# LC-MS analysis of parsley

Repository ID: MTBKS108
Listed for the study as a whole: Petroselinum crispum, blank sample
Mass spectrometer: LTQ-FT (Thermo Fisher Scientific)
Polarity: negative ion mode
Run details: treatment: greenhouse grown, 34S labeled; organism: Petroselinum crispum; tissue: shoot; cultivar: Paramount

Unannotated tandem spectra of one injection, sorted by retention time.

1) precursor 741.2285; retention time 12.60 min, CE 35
strong (>30%): 237.0551
medium (5-30%): 397.4758

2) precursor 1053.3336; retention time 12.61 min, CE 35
strong (>30%): 873.6904

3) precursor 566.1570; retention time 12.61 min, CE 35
strong (>30%): 503.2499
medium (5-30%): 323.0690 404.1184

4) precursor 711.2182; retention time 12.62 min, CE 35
strong (>30%): 206.9568

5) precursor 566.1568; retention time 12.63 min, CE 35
strong (>30%): 503.2037
medium (5-30%): 404.1175
weak (<5%): 323.0759 324.1451

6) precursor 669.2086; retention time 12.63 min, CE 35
strong (>30%): 502.9819

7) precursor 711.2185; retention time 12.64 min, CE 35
strong (>30%): 207.0637
medium (5-30%): 503.2471

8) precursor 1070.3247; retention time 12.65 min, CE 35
strong (>30%): 985.7661

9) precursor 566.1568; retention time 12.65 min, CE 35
strong (>30%): 503.2162
medium (5-30%): 404.0807
weak (<5%): 322.9886 504.2432

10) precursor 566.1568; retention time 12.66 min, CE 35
strong (>30%): 503.2429
medium (5-30%): 323.0990 404.1799

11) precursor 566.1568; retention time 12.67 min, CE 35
strong (>30%): 503.1833
medium (5-30%): 404.1523
weak (<5%): 324.0991

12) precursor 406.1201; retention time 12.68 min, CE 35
strong (>30%): 342.9742
medium (5-30%): 165.1446 316.1270
weak (<5%): 270.2237 346.1570 388.2852

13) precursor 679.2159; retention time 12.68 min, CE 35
strong (>30%): 427.3729 619.1425 648.5914
medium (5-30%): 576.2083 643.1456 661.0091

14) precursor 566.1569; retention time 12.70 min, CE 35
strong (>30%): 503.2276
medium (5-30%): 404.1384
weak (<5%): 323.1026 324.0883

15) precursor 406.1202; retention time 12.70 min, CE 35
strong (>30%): 343.1623
medium (5-30%): 316.3374 376.1720
weak (<5%): 167.9237 179.0814 223.1813 285.2444 345.3810 388.2563

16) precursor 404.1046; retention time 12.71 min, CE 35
strong (>30%): 252.1021 260.2589 262.9905
medium (5-30%): 289.8840 386.1908 387.3711

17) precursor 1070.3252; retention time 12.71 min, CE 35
strong (>30%): 856.6178

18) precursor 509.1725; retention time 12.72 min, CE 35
strong (>30%): 165.0416
medium (5-30%): 147.1753 408.0989
weak (<5%): 473.2355 476.9429

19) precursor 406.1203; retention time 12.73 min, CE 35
strong (>30%): 343.2108
medium (5-30%): 376.4023
weak (<5%): 285.1177

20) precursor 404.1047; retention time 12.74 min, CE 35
strong (>30%): 258.0919 340.8922 386.2050

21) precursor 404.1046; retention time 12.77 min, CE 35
strong (>30%): 262.8010 268.0776 275.1313 323.0466

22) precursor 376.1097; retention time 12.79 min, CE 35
strong (>30%): 238.2499 313.3057 333.0983 358.4075
medium (5-30%): 191.1384

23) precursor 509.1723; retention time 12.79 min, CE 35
strong (>30%): 165.0703
weak (<5%): 473.2388

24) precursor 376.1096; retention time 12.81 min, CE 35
strong (>30%): 331.9806 332.9655 357.1905

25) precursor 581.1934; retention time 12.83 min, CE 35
strong (>30%): 237.0914
medium (5-30%): 267.0671
weak (<5%): 237.8994 239.0347 268.1378 544.1946

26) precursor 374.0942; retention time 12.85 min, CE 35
strong (>30%): 311.1082 355.6409 356.3325

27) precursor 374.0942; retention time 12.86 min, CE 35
strong (>30%): 301.0271

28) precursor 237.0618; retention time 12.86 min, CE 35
strong (>30%): 86.9673 128.9805
medium (5-30%): 136.0152 219.0119
weak (<5%): 146.8707 220.9996

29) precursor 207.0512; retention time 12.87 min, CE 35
strong (>30%): 116.9400
medium (5-30%): 189.0041
weak (<5%): 87.0392

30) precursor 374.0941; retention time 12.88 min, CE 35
strong (>30%): 131.1356 207.0037 237.1217 273.0999 283.8342 302.0967 307.8835 339.2890 356.1448
medium (5-30%): 292.9940

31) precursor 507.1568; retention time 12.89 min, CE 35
strong (>30%): 165.0980
medium (5-30%): 163.0717

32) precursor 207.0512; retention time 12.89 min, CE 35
strong (>30%): 116.9699
medium (5-30%): 188.9821
weak (<5%): 86.8986 135.0343

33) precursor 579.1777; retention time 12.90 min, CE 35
strong (>30%): 237.1144 266.9815 403.1378
medium (5-30%): 206.9562 255.1670 399.1052 503.2783
weak (<5%): 235.0840

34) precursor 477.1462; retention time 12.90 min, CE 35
strong (>30%): 135.0594 165.0035
medium (5-30%): 341.3395
weak (<5%): 311.1620 387.1071 460.2113

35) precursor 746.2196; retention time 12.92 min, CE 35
strong (>30%): 404.0547 702.2159

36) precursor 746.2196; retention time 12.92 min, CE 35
strong (>30%): 267.0077 411.0431 555.0010
medium (5-30%): 465.4171

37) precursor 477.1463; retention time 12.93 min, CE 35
strong (>30%): 135.0290
medium (5-30%): 251.1800

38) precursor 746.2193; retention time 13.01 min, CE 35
strong (>30%): 723.8247

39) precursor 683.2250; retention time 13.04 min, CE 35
strong (>30%): 341.0819

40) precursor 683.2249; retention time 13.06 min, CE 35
strong (>30%): 341.0602
